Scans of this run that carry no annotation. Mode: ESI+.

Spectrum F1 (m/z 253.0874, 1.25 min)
{"peakList": [[59.0632,37],[114.9508,2],[116.9677,63],[134.9766,5],[152.9898,2],[195.0351,100],[253.0891,14]]}

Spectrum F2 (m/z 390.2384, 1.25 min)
{"peakList": [[57.0724,5],[116.9679,4],[191.1806,1],[195.0361,8],[196.0415,13],[222.1263,5],[306.1803,32],[355.2492,1],[355.2785,1],[355.2927,3],[362.2387,1],[372.0552,3],[373.3028,3],[390.2386,100]]}

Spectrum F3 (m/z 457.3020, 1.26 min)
{"peakList": [[59.0622,39],[232.9791,5],[314.9861,10],[396.9893,6],[397.0009,6],[399.2516,14],[457.2977,100]]}

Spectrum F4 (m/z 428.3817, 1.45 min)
{"peakList": [[59.0640,35],[267.1607,100],[285.1674,35],[285.1833,6],[325.3321,9],[327.1877,60],[428.3755,44]]}

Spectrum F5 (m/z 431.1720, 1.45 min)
{"peakList": [[91.0582,2],[116.9712,4],[147.1158,3],[195.0364,13],[215.1381,2],[223.0520,12],[237.0828,26],[243.0170,10],[271.2068,4],[273.1749,3],[279.1111,4],[319.0421,4],[375.1135,12],[431.1734,100]]}

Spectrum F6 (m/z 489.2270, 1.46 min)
{"peakList": [[59.0629,50],[195.0357,5],[237.0855,8],[409.3670,15],[429.0134,4],[489.2327,100]]}

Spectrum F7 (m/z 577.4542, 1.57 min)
{"peakList": [[59.0633,24],[195.0338,17],[349.1716,11],[431.3205,20],[460.2406,10],[480.3949,22],[497.4124,14],[517.2246,10],[517.2459,9],[517.3483,50],[519.3176,32],[559.3644,47],[559.4771,13],[577.4539,100]]}

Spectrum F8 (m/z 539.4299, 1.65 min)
{"peakList": [[263.2364,5],[343.2663,6],[375.3521,5],[379.2809,12],[391.3544,14],[457.4105,6],[468.3874,7],[485.3985,5],[503.4082,28],[504.3952,9],[504.4179,15],[521.4178,100],[522.4302,7],[539.4344,32]]}

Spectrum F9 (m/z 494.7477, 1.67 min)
{"peakList": [[59.0628,2],[75.0153,10],[117.0125,13],[183.0401,16],[184.0682,11],[184.0760,20],[228.9999,66],[435.1570,52],[435.1743,100],[436.1751,6],[476.3692,92],[477.2103,83]]}

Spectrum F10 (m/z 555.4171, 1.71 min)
{"peakList": [[104.1074,2],[184.0726,13],[185.0757,3],[479.3316,7],[496.3368,13],[497.3415,100]]}

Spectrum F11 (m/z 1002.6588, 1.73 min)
{"peakList": [[104.1084,3],[184.0722,3],[459.2399,2],[478.3239,7],[496.3397,29],[518.2987,4],[518.3257,2],[991.6163,4],[991.6722,44],[1002.6627,100]]}

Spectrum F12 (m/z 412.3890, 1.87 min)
{"peakList": [[59.0643,100],[100.1135,38],[150.0318,15],[217.0187,62],[218.0216,73],[292.9975,11],[293.0116,31],[293.1683,11],[330.1542,11],[395.4016,12]]}

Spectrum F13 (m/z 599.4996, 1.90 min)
{"peakList": [[59.0631,15],[184.0718,1],[195.0370,1],[237.0779,2],[319.1944,42],[319.2219,2],[337.2005,4],[405.3021,4],[405.3419,1],[526.2746,1],[539.2256,5],[541.3334,2],[546.4358,2],[599.4915,100]]}

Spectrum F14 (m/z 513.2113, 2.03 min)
{"peakList": [[184.0737,6],[185.0747,3],[186.0767,6],[232.9823,3],[457.1499,100],[495.3515,7]]}

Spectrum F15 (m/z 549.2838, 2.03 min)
{"peakList": [[59.0632,15],[104.1077,1],[184.0729,4],[185.0754,1],[195.0337,1],[229.0036,1],[435.1709,3],[490.2451,1],[491.2197,1],[493.2214,1],[531.3641,3],[547.5339,1],[549.2840,100]]}

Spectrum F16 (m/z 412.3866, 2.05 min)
{"peakList": [[59.0629,81],[100.1134,7],[148.8899,3],[217.0173,17],[218.0192,12],[232.9814,10],[250.9872,4],[293.0035,10],[311.0274,4],[352.0370,6],[354.3105,10],[377.2810,2],[377.3030,4],[412.3884,100]]}

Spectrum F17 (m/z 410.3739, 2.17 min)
{"peakList": [[59.0634,44],[59.9257,1],[113.1339,1],[149.0229,17],[167.0320,2],[352.3292,2],[375.2666,1],[393.2296,6],[393.2683,2],[393.3425,4],[410.3745,100]]}

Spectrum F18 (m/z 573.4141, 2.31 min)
{"peakList": [[195.0364,11],[317.1796,6],[401.3475,1],[411.1871,1],[431.1183,1],[453.1816,32],[471.1877,7],[511.2015,3],[513.1929,3],[513.2441,2],[513.3233,4],[514.2822,1],[555.4451,3],[573.4167,100]]}

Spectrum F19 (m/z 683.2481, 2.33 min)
{"peakList": [[116.9697,2],[195.0348,29],[232.9826,5],[295.0055,2],[324.9055,12],[427.0102,93],[445.0202,20],[554.8401,4],[625.3239,3],[647.2913,3],[683.2468,100]]}

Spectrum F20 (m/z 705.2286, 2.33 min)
{"peakList": [[217.0228,59],[448.9839,14],[449.0000,40],[455.1343,9],[455.1656,7],[511.1964,91],[705.2255,100]]}

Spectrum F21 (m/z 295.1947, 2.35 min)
{"peakList": [[56.9661,1],[110.9763,1],[116.9676,10],[134.9794,2],[152.9886,1],[162.0965,1],[195.0362,17],[196.0358,2],[197.0802,1],[199.0296,2],[211.1379,1],[221.1047,2],[237.0808,21],[295.1926,100]]}

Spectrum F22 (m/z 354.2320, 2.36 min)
{"peakList": [[59.0590,2],[103.0757,13],[146.8752,3],[148.8878,3],[232.9859,3],[233.9856,3],[245.1496,3],[294.0110,4],[295.1929,100],[312.0067,3],[313.2005,27],[337.2953,2],[354.2305,29]]}

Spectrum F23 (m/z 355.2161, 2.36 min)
{"peakList": [[295.1938,100],[296.2000,4],[313.2046,20],[355.2140,11]]}

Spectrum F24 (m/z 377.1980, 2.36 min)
{"peakList": [[59.0612,1],[98.9751,6],[116.9651,3],[147.0175,3],[195.0386,11],[256.9627,54],[274.9700,15],[295.1965,55],[313.2067,11],[316.9843,5],[317.1874,9],[321.0230,1],[377.1964,100]]}

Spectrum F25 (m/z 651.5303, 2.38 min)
{"peakList": [[59.0624,13],[184.0732,41],[185.0776,7],[291.0380,3],[295.1916,5],[354.2135,2],[371.1963,3],[457.2265,2],[457.3270,12],[489.2130,2],[507.2140,3],[593.4676,3],[607.3843,14],[651.5296,100]]}

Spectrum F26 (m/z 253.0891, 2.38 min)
{"peakList": [[59.0630,40],[114.9500,3],[116.9681,63],[134.9792,5],[152.9893,3],[195.0366,100],[253.0901,8]]}

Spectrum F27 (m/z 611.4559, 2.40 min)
{"peakList": [[279.2357,13],[280.2303,6],[280.2423,9],[295.1935,100],[313.2044,20],[355.2154,15],[404.3629,14],[449.1260,7],[524.3733,17],[551.4326,68],[558.4641,30],[576.4667,72],[594.4763,39],[611.4615,19]]}

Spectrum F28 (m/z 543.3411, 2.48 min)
{"peakList": [[104.1088,10],[162.9481,2],[184.0752,2],[240.0956,2],[316.9507,1],[341.3053,5],[447.2216,2],[459.2056,2],[459.2340,2],[503.2473,2],[506.2908,3],[506.3630,15],[513.8051,4],[543.3438,100]]}

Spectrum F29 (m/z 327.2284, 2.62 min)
{"peakList": [[59.0616,2],[77.0403,2],[98.9837,4],[152.0623,8],[153.0701,8],[168.0612,3],[171.0781,2],[215.0249,13],[228.0928,4],[229.1027,2],[233.0364,3],[251.0471,8],[309.2125,5],[327.2279,100]]}

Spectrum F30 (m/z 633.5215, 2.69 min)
{"peakList": [[59.0625,18],[195.0372,1],[299.1403,3],[319.2232,1],[353.1947,6],[355.2138,4],[373.2253,4],[429.1614,1],[515.2336,2],[548.3559,3],[571.1952,3],[615.4074,2],[616.1659,2],[633.5190,100]]}

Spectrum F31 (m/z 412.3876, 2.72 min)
{"peakList": [[59.0632,50],[100.1114,2],[148.8881,2],[149.0267,2],[218.0238,6],[232.9792,10],[293.0068,7],[352.0363,9],[353.2674,1],[395.2831,5],[412.3896,100]]}

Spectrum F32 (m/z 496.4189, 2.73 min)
{"peakList": [[89.0609,8],[104.1090,10],[124.9995,3],[133.0859,13],[177.1115,6],[184.0730,65],[283.1741,49],[313.2724,6],[443.3925,3],[443.4063,2],[461.3988,3],[478.3308,24],[479.3904,52],[496.4220,100]]}

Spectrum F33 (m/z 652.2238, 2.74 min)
{"peakList": [[184.0761,100],[589.4001,18],[635.2860,37],[637.3082,47],[643.3026,28]]}

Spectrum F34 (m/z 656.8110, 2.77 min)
{"peakList": [[337.0230,3],[393.0876,3],[525.1794,5],[527.1855,7],[581.2430,19],[582.2449,11],[583.2482,38],[584.2545,3],[637.3050,47],[638.3106,4],[639.3113,100],[640.3133,10],[654.3355,5],[656.8097,9]]}

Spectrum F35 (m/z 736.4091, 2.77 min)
{"peakList": [[83.0864,1],[100.1125,13],[637.2855,1],[637.3160,1],[734.0450,1],[736.4062,100]]}

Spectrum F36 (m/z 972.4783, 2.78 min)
{"peakList": [[581.2452,15],[637.3029,100],[638.2949,2],[654.3328,26],[972.4763,16]]}

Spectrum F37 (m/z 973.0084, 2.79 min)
{"peakList": [[525.1815,3],[581.2419,19],[582.2437,6],[637.3035,100],[638.3068,42],[654.3274,23],[655.3271,9]]}

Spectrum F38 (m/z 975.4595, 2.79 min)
{"peakList": [[581.2408,18],[581.2614,10],[582.2422,6],[582.2607,2],[637.3027,95],[638.2977,20],[638.3221,18],[654.3317,26],[655.3451,9],[659.2820,100],[660.2866,57],[705.0874,3],[972.3319,3],[975.4524,54]]}

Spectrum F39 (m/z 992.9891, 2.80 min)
{"peakList": [[581.2372,24],[581.2605,6],[637.3079,100],[638.2955,3],[654.3245,5],[695.3618,51],[696.3602,3],[932.4680,4],[992.9916,21]]}

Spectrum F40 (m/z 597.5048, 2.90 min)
{"peakList": [[137.0593,10],[281.2483,30],[299.2581,14],[317.2663,15],[403.3584,11],[404.3599,41],[537.3120,10],[539.3851,11],[544.3803,12],[544.4818,34],[561.4919,29],[562.4888,100],[579.4984,56],[580.4982,13]]}

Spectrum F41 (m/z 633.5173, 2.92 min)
{"peakList": [[59.0628,28],[299.1415,4],[351.1907,3],[353.2014,6],[355.2163,9],[489.2628,6],[498.1642,2],[530.2194,3],[548.3364,3],[553.4854,2],[573.1457,2],[615.4184,2],[616.1614,2],[633.5179,100]]}

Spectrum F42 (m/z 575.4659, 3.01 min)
{"peakList": [[223.0507,6],[265.2184,5],[271.2055,8],[321.0278,11],[335.1815,12],[377.0932,33],[389.3389,7],[433.1542,93],[447.3474,9],[463.3326,5],[515.3522,4],[539.4418,15],[557.4540,44],[575.4637,100]]}

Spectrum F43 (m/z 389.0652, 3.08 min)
{"peakList": [[116.9687,27],[134.9783,4],[195.0354,100],[329.0056,3],[371.0555,22],[389.0639,5]]}

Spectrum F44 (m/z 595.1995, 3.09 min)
{"peakList": [[59.0633,45],[189.1832,6],[386.8997,11],[391.3534,11],[392.3542,23],[401.1956,11],[414.9547,8],[524.4523,12],[542.4785,22],[559.4689,16],[560.4776,100],[577.4732,40],[578.4600,11],[578.4915,76]]}

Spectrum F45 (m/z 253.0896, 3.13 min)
{"peakList": [[59.0626,44],[88.9366,3],[114.9528,2],[116.9681,69],[134.9777,6],[152.9899,3],[195.0357,100],[253.0893,9]]}

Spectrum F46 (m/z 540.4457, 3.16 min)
{"peakList": [[89.0612,7],[133.0865,10],[177.1120,4],[195.0365,4],[251.1934,4],[327.1993,48],[329.2905,6],[371.3056,4],[487.4167,9],[505.4257,22],[522.3755,3],[523.4270,17],[523.4473,6],[540.4429,100]]}

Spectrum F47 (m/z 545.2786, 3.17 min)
{"peakList": [[144.9454,3],[165.0312,8],[183.0419,18],[229.0042,38],[240.0863,3],[272.0508,3],[361.1183,3],[362.8742,5],[379.1083,11],[415.2126,3],[427.0260,4],[435.1695,100],[483.2323,2],[545.2791,28]]}

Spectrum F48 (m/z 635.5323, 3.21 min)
{"peakList": [[59.0624,13],[195.0324,4],[217.0198,3],[293.0041,2],[309.2103,2],[337.1975,2],[355.2152,13],[373.2335,4],[441.2987,4],[517.2502,15],[575.2867,6],[582.4073,3],[618.4238,4],[635.5342,100]]}

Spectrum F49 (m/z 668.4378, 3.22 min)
{"peakList": [[59.0628,15],[309.2149,18],[310.2146,11],[323.2233,34],[324.2251,28],[383.2454,14],[383.2613,11],[384.2546,11],[454.1771,17],[546.1572,7],[546.2001,7],[564.2593,13],[608.4893,21],[668.4401,100]]}

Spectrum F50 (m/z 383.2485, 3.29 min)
{"peakList": [[309.2090,2],[322.2036,3],[323.2240,100],[324.2273,3],[341.2357,18],[342.2476,3],[383.2508,18]]}

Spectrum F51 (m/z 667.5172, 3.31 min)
{"peakList": [[309.2099,17],[323.2238,43],[327.2173,3],[341.2382,9],[383.2446,8],[607.4952,30],[625.5132,3],[667.5122,100]]}

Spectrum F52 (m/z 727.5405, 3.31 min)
{"peakList": [[309.2087,15],[323.2256,18],[327.2185,4],[341.2347,5],[383.2492,10],[441.9834,3],[443.2666,21],[607.4937,14],[667.5157,100],[685.5195,2],[727.5414,9]]}

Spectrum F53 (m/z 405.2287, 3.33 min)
{"peakList": [[59.0666,2],[116.9695,4],[195.0335,14],[217.0139,3],[229.1953,3],[323.2260,36],[327.2832,5],[341.2272,14],[345.2045,1],[345.2249,4],[405.2306,100]]}

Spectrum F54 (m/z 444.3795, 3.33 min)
{"peakList": [[59.0631,75],[100.1139,12],[309.2035,5],[309.2229,5],[310.2134,35],[311.2859,4],[323.2235,31],[324.2307,100],[341.2550,8],[342.2366,16],[342.2595,7],[384.2534,23],[384.2849,7],[444.3794,94]]}

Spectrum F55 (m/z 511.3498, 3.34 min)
{"peakList": [[59.0625,31],[105.1120,3],[124.9990,3],[185.0741,3],[195.0351,3],[511.3527,100]]}

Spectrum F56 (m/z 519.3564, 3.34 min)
{"peakList": [[116.9667,5],[120.0809,4],[166.0891,2],[175.0370,5],[195.0346,19],[235.0808,17],[326.2835,12],[326.2945,3],[351.3083,5],[416.3537,7],[461.2877,15],[461.3029,20],[502.4141,5],[519.3603,100]]}

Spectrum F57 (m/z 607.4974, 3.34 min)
{"peakList": [[323.2254,98],[341.2387,26],[359.2534,3],[547.2286,4],[547.2529,6],[607.5001,100]]}

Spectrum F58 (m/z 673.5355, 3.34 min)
{"peakList": [[195.0362,2],[253.0906,4],[315.2263,2],[329.2437,100],[367.2805,16],[389.2635,9],[548.0139,5],[613.4862,2],[613.5115,7],[631.5189,3],[673.5353,52]]}

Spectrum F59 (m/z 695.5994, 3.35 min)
{"peakList": [[184.0763,3],[203.0108,3],[217.0183,22],[329.2423,4],[351.0557,3],[351.3088,100],[411.0449,31],[429.0394,3],[580.5378,24],[635.3978,3],[635.4227,3],[635.4798,3],[635.5152,8],[695.5997,31]]}

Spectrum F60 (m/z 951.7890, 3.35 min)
{"peakList": [[309.2062,5],[323.2247,6],[383.2576,6],[607.2507,3],[607.4999,15],[667.5118,100],[891.7510,7],[951.7786,14]]}

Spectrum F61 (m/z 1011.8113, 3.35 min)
{"peakList": [[309.1960,6],[383.2366,3],[443.2753,4],[635.4875,6],[667.5165,100],[668.5161,5],[727.4359,11],[727.5388,10],[727.5647,4],[951.6727,2],[951.7010,3],[951.7496,5],[951.7888,5],[1011.8095,70]]}

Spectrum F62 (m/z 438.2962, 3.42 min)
{"peakList": [[59.0632,5],[85.1011,2],[109.0986,4],[112.9995,16],[133.0865,10],[149.0199,3],[169.0256,85],[239.1488,23],[421.2690,100],[421.3548,22]]}

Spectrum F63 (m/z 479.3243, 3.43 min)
{"peakList": [[59.0626,40],[116.9759,1],[140.0748,3],[176.0721,3],[195.0355,4],[314.9907,4],[323.2223,3],[329.2561,3],[374.9753,4],[419.2083,8],[460.8772,3],[461.3557,2],[461.3743,13],[479.3246,100]]}

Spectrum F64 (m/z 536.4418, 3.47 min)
{"peakList": [[59.0625,5],[195.0309,3],[281.0490,15],[326.9599,3],[414.3710,3],[415.0405,5],[441.1306,3],[442.3658,9],[460.3749,27],[478.3900,86],[503.0924,4],[519.1332,5],[519.4340,4],[536.4413,100]]}

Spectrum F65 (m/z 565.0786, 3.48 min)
{"peakList": [[195.0359,29],[268.9583,3],[329.0064,16],[371.0554,100],[565.0838,13]]}

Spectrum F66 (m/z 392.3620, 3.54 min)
{"peakList": [[57.0696,2],[59.0627,25],[113.0628,4],[113.1307,5],[149.0231,100],[150.0252,48],[167.0337,14],[168.0363,10],[280.1597,2],[280.1663,4],[303.9908,3],[357.2841,5],[375.1841,2],[392.3638,26]]}

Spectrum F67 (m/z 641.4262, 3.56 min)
{"peakList": [[195.0368,5],[203.1417,2],[219.1738,100],[448.3828,7],[458.3941,6],[582.3895,16],[583.4055,3],[583.4234,15],[624.4872,2]]}

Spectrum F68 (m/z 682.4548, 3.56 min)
{"peakList": [[59.0631,13],[553.3438,6],[609.4084,3],[619.4258,4],[622.3763,1],[629.2628,13],[637.3335,7],[637.3661,8],[682.4550,100]]}

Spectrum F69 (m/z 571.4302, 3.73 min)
{"peakList": [[87.0468,3],[89.0619,9],[133.0846,9],[177.1108,7],[195.0355,3],[221.1378,6],[371.2281,12],[372.2319,10],[413.2669,4],[428.2603,5],[490.4728,4],[554.4879,3],[562.9146,22],[571.4301,100]]}

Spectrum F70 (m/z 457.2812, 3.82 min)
{"peakList": [[59.0627,4],[232.9836,6],[289.0959,4],[311.0479,4],[314.9813,8],[323.2258,65],[337.2401,32],[341.2428,11],[345.1608,25],[355.2516,9],[396.9907,29],[397.2598,21],[401.2237,74],[457.2836,100]]}

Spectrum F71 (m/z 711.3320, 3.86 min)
{"peakList": [[59.0621,19],[100.1086,3],[517.3491,43],[711.3220,100]]}

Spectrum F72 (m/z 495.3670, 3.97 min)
{"peakList": [[59.0655,7],[323.3490,12],[323.3633,5],[341.3590,6],[374.9831,3],[389.3459,3],[390.9711,15],[413.2497,9],[413.2719,5],[435.2735,5],[467.3909,9],[477.3337,2],[477.3579,8],[495.3620,100]]}

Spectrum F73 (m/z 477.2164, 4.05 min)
{"peakList": [[101.0577,3],[117.0097,10],[147.0184,8],[165.0303,16],[183.0414,32],[215.0855,5],[229.0005,52],[294.9576,2],[312.8823,2],[372.9468,6],[379.1093,24],[435.1675,100],[460.2871,10],[477.2129,58]]}

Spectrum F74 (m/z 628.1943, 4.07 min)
{"peakList": [[207.0320,10],[223.0644,27],[241.0715,6],[266.9977,24],[281.0507,22],[297.0811,8],[341.0139,18],[355.0703,96],[371.1004,100],[389.1130,6],[429.0882,22],[445.1226,34],[611.4442,5],[628.1918,61]]}

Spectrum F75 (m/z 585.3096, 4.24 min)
{"peakList": [[116.9682,10],[152.9875,3],[195.0356,100],[299.1420,2],[372.2268,4],[567.4061,4],[567.4271,3],[568.4346,4],[585.3151,17]]}

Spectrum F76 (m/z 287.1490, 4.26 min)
{"peakList": [[59.0618,52],[113.0561,34],[113.0631,100],[116.9748,37],[128.9497,11],[157.1077,27],[183.9890,29],[209.0680,15],[252.2005,42],[252.2218,8],[270.2130,44],[270.2455,61],[270.2745,26],[287.1529,94]]}

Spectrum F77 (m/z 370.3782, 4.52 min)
{"peakList": [[59.0629,100],[227.1323,7],[310.0504,4],[312.3238,6],[325.3288,10],[335.2526,4],[352.0503,3],[353.2071,5],[353.2643,4],[353.3026,4],[353.3351,10],[370.3775,47]]}

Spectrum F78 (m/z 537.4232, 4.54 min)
{"peakList": [[59.0623,24],[195.0345,5],[239.0005,3],[281.0522,9],[282.0503,3],[416.0352,7],[435.1675,3],[479.3200,2],[479.3589,2],[504.0951,6],[520.1420,7],[520.2786,2],[520.4154,3],[537.4256,100]]}

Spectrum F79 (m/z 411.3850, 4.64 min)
{"peakList": [[55.0594,4],[57.0709,3],[67.0556,5],[74.0618,6],[83.0866,3],[109.1015,45],[127.1133,10],[217.0175,100],[293.0067,7],[303.3121,5],[321.3144,4],[338.3465,21],[393.3698,10],[411.3907,46]]}

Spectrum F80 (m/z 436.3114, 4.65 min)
{"peakList": [[98.9774,3],[149.0235,2],[324.2206,1],[372.2627,4],[374.2808,7],[376.2898,70],[392.2875,3],[394.2979,17],[418.3372,2],[419.1636,6],[419.3100,4],[436.3101,100]]}

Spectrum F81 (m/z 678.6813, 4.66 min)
{"peakList": [[198.1897,4],[304.3121,3],[306.3168,6],[321.3105,8],[322.3211,6],[323.3182,17],[338.3405,35],[339.3445,91],[340.3519,89],[341.0961,61],[341.1559,5],[341.3514,37],[360.3222,5],[678.6890,100]]}

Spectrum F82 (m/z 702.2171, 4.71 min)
{"peakList": [[207.0326,4],[223.0641,14],[266.9976,13],[281.0505,18],[297.0829,11],[315.0917,3],[341.0170,28],[355.0700,72],[371.1008,62],[429.0892,46],[445.1203,40],[519.1357,5],[667.1815,13],[702.2131,100]]}

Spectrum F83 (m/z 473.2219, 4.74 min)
{"peakList": [[147.0206,12],[147.1171,4],[165.0312,5],[210.9920,3],[229.0024,5],[305.0339,5],[361.0957,12],[361.1934,2],[417.1589,100],[473.2209,38]]}

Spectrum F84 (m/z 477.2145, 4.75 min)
{"peakList": [[59.0630,3],[147.1171,3],[159.0801,3],[213.1641,5],[215.1427,11],[223.0514,17],[243.1749,5],[271.2061,21],[279.1152,33],[305.0336,16],[335.1768,58],[361.0963,40],[417.1585,100],[477.2189,4]]}

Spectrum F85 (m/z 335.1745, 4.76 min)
{"peakList": [[57.0731,8],[140.0802,12],[157.1007,18],[159.0757,40],[197.1280,20],[213.1594,61],[215.1467,57],[223.0588,44],[227.0838,11],[243.1739,44],[256.9695,36],[271.2083,100],[279.1077,70],[283.1447,12]]}

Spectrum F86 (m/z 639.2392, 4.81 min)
{"peakList": [[223.0519,7],[272.2091,6],[279.1146,7],[280.1179,6],[335.1770,8],[336.1807,10],[453.1227,9],[454.1267,12],[509.1850,21],[510.1879,33],[565.2476,10],[566.2498,38],[621.3099,12],[622.3112,100]]}

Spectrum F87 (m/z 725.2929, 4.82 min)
{"peakList": [[643.2928,100],[684.2341,3],[725.2872,23]]}

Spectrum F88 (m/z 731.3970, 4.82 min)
{"peakList": [[111.0529,4],[111.0923,62],[125.0019,3],[184.0652,1],[184.0767,3],[555.4921,4],[643.2928,7],[713.4787,4],[731.3920,100]]}

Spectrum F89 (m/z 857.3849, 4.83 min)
{"peakList": [[116.9662,3],[195.0358,25],[237.0825,100],[857.3874,47]]}

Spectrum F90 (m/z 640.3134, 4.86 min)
{"peakList": [[223.0516,2],[279.1155,2],[280.1186,3],[336.1813,3],[337.1827,3],[454.1264,4],[455.1288,5],[509.1834,2],[510.1884,13],[511.1917,23],[566.2511,6],[567.2544,21],[622.3127,6],[623.3156,100]]}

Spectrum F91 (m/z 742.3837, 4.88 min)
{"peakList": [[104.0747,4],[122.0820,54],[559.4705,3],[660.2639,7],[683.4781,4],[742.3878,100]]}

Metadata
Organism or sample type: Homo sapiens
Method: positive mode QTOF
Material: fasted plasma
Clinical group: healthy control
Data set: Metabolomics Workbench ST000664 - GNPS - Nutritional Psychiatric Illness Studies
